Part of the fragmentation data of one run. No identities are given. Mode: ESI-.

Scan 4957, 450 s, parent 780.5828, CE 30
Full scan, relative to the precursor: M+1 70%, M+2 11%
#m/e	height
100.932	410
115.920	999
158.975	489

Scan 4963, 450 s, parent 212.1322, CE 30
#m/e	height
92.049	268
136.043	188
141.000	276
146.097	486
148.112	999
156.011	185
212.135	64

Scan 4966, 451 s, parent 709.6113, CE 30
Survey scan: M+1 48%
#m/e	height
74.396	228
80.527	192
279.797	184
304.253	424
649.623	999

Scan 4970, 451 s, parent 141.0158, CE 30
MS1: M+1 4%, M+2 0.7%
#m/e	height
73.595	517
111.870	486
121.603	504
123.373	480
133.800	508
141.019	999

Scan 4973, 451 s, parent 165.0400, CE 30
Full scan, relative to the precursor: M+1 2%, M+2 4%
#m/e	height
74.990	41
93.000	36
149.009	999
165.040	308

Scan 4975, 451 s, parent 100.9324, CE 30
#m/e	height
99.925	689
100.932	999

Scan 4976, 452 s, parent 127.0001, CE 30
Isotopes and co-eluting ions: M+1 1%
#m/e	height
89.797	999
118.804	832

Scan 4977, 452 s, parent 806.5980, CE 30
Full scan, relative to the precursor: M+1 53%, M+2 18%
#m/e	height
100.932	326
115.920	999
158.975	491
628.524	37
760.626	34

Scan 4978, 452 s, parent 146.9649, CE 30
#m/e	height
96.956	999

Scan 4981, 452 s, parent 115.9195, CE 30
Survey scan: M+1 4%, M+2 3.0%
#m/e	height
89.013	634
99.924	151
115.920	999

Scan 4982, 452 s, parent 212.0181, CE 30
#m/e	height
92.049	289
134.027	55
136.043	240
141.000	375
146.097	482
148.112	999
156.011	212

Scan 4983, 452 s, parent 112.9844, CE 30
#m/e	height
78.509	848
88.034	999

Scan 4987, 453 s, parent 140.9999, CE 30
#m/e	height
102.328	999
102.538	906

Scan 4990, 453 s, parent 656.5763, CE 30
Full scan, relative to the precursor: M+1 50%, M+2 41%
#m/e	height
80.391	563
304.256	999
334.637	739
539.160	615

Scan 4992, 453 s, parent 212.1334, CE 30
#m/e	height
92.049	309
136.043	219
141.001	286
146.096	443
148.112	999
156.011	213

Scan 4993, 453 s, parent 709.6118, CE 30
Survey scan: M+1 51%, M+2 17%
#m/e	height
144.832	676
220.688	999

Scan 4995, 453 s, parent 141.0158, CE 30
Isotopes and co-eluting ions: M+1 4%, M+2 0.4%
#m/e	height
72.431	968
92.925	999
112.901	897

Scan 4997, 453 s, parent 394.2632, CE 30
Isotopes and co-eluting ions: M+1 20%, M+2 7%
#m/e	height
135.118	480
220.191	999
342.690	523
353.761	589

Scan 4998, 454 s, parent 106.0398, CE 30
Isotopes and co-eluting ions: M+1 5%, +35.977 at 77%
#m/e	height
106.040	999

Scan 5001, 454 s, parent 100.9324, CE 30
#m/e	height
99.925	681
100.932	999

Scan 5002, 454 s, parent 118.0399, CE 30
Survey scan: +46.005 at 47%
#m/e	height
91.029	428
100.925	372
118.040	999

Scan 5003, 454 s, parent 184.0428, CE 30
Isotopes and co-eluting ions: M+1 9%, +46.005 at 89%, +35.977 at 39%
#m/e	height
76.969	48
94.979	16
131.976	9
157.051	19
166.032	124
178.091	10
182.027	16
184.043	999

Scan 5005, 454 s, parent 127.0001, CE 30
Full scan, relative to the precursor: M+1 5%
#m/e	height
97.376	999

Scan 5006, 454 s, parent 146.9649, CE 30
#m/e	height
71.909	920
73.908	845
75.037	814
84.029	772
89.952	999
93.981	835
93.988	990
104.143	944
105.877	899
115.021	823
125.113	821
126.118	867
127.094	797
136.898	753

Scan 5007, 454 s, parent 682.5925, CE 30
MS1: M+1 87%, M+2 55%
#m/e	height
72.482	278
217.552	999
244.453	311

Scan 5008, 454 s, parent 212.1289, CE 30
#m/e	height
92.049	267
136.042	201
141.001	275
146.096	481
148.112	999
156.012	201

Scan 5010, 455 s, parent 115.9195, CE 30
#m/e	height
89.014	288
99.925	92
115.920	999

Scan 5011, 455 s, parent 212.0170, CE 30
#m/e	height
92.049	308
134.027	64
136.043	197
141.001	289
146.096	412
148.112	999
156.011	212
212.015	68

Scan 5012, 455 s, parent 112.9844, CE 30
#m/e	height
80.358	982
100.526	999
107.075	915

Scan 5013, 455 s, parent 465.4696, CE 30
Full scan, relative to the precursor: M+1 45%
#m/e	height
116.364	10
407.066	6
465.468	999

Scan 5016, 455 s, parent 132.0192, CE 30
#m/e	height
77.013	999
91.029	947
104.553	466
110.285	513

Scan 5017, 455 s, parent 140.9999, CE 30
#m/e	height
90.768	936
102.064	999

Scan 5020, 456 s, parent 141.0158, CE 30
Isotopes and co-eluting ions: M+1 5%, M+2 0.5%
#m/e	height
71.023	201
101.090	242
141.019	999

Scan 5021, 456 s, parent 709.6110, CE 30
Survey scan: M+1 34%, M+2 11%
#m/e	height
93.003	576
107.884	523
296.329	583
304.242	999
542.772	676
682.250	575

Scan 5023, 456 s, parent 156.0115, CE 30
#m/e	height
79.980	21
92.049	401
129.044	23
156.012	999

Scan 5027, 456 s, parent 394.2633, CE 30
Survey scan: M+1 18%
#m/e	height
123.278	489
168.928	442
220.189	999

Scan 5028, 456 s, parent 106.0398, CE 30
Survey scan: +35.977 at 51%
#m/e	height
70.988	34
81.936	37
88.560	41
101.495	33
106.040	999

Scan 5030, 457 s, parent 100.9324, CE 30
#m/e	height
99.925	772
99.945	6
100.932	999

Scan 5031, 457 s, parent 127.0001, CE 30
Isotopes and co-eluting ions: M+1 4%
#m/e	height
82.627	764
96.769	826
122.968	999

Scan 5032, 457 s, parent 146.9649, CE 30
#m/e	height
70.270	905
121.549	999

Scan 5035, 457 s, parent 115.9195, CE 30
#m/e	height
74.105	91
89.013	679
99.925	107
115.920	999

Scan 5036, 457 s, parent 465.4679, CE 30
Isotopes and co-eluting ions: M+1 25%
#m/e	height
217.554	16
465.468	999

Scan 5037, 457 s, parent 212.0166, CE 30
#m/e	height
92.049	276
134.027	56
136.043	235
141.001	280
146.097	444
148.112	999
156.012	178

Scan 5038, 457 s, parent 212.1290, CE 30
#m/e	height
92.049	335
134.027	61
136.043	237
141.001	292
146.097	498
148.112	999
156.012	205

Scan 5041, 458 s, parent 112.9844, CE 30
#m/e	height
72.262	935
79.771	961
80.638	999

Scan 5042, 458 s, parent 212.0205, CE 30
#m/e	height
92.049	298
136.043	210
141.000	290
146.097	440
148.112	999
156.011	193

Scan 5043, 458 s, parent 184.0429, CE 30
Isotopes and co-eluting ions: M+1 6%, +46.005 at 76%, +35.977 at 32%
#m/e	height
76.969	60
94.979	16
126.170	8
157.051	19
166.032	137
184.043	999

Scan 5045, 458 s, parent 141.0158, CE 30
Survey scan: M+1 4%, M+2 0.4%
#m/e	height
73.948	794
74.944	934
76.026	771
77.878	789
77.925	803
90.946	926
93.037	933
94.058	738
99.886	774
100.083	833
109.112	813
115.930	901
116.138	999
116.853	977
117.970	819
120.997	911
141.019	984

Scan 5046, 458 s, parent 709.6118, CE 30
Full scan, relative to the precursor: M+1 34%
#m/e	height
167.134	719
242.873	849
320.991	999
392.075	766
449.091	776
675.066	856

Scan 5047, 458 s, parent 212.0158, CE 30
#m/e	height
92.049	301
136.043	241
141.000	331
146.096	463
148.112	999
156.011	203
212.015	71

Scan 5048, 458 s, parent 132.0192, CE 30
#m/e	height
77.013	999
91.029	954
105.045	277

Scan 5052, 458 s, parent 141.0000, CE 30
#m/e	height
76.716	999
104.905	833

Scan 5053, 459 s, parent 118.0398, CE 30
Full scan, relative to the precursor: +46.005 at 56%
#m/e	height
91.029	551
100.925	187
118.039	999

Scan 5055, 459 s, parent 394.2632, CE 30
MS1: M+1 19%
#m/e	height
70.764	899
100.257	847
156.713	999
220.203	958
230.132	943

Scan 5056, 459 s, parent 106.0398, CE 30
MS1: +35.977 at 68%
#m/e	height
90.009	37
99.409	25
106.040	999

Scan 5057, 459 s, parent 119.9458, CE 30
#m/e	height
71.022	743
79.029	999
86.974	717

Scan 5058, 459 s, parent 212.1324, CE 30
#m/e	height
92.049	285
136.043	223
141.000	304
146.096	470
148.112	999
156.011	188

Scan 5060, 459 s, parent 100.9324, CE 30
#m/e	height
99.925	719
100.932	999
101.060	9

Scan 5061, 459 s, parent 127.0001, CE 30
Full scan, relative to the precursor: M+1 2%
#m/e	height
82.549	863
87.427	999

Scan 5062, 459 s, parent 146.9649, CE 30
#m/e	height
94.803	879
121.213	999

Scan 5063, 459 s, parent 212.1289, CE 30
#m/e	height
92.049	255
134.027	60
136.043	211
141.000	302
146.096	429
148.112	999
156.011	188

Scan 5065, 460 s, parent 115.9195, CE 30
#m/e	height
76.107	74
77.900	75
89.013	503
99.925	147
108.047	71
108.927	70
115.919	999

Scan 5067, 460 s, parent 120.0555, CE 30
#m/e	height
77.185	53
85.258	51
112.795	57
120.055	999

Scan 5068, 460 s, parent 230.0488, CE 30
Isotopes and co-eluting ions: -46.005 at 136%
#m/e	height
71.074	999
81.069	851
114.032	827
184.044	999

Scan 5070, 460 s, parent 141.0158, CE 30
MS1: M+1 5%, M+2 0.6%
#m/e	height
72.742	999

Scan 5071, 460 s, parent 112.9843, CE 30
#m/e	height
78.483	802
84.141	995
89.035	855
89.375	999
103.326	806
109.903	841

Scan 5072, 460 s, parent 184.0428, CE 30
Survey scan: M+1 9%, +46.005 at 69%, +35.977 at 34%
#m/e	height
76.969	41
94.979	16
157.051	18
164.015	11
166.032	112
184.043	999

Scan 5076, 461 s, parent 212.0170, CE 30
#m/e	height
92.049	295
134.027	60
136.043	212
141.000	308
146.097	441
148.112	999
156.012	185

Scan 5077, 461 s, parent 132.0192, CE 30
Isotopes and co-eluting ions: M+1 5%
#m/e	height
77.013	999
91.029	840
105.045	180

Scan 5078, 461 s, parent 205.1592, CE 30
#m/e	height
77.040	12
162.892	80
177.970	11
205.159	999

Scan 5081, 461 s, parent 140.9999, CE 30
#m/e	height
71.577	659
118.926	999

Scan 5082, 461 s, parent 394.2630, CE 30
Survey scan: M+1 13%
#m/e	height
90.275	665
110.671	696
112.624	632
205.824	742
219.292	999

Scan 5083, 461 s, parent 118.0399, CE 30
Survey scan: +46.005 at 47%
#m/e	height
91.029	454
97.012	84
100.924	120
118.040	999

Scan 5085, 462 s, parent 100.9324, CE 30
#m/e	height
78.973	7
100.932	999

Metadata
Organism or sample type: Homo sapiens
MS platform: Thermo Q Exactive HF hybrid Orbitrap
Treatment: fatty acid supplementation
Material: iPSC-derived cardiomyocytes
Genotype: HADHA mutant
Mass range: lowmz
Method: reversed phase C18, negative mode
Time: 6 days
Dataset: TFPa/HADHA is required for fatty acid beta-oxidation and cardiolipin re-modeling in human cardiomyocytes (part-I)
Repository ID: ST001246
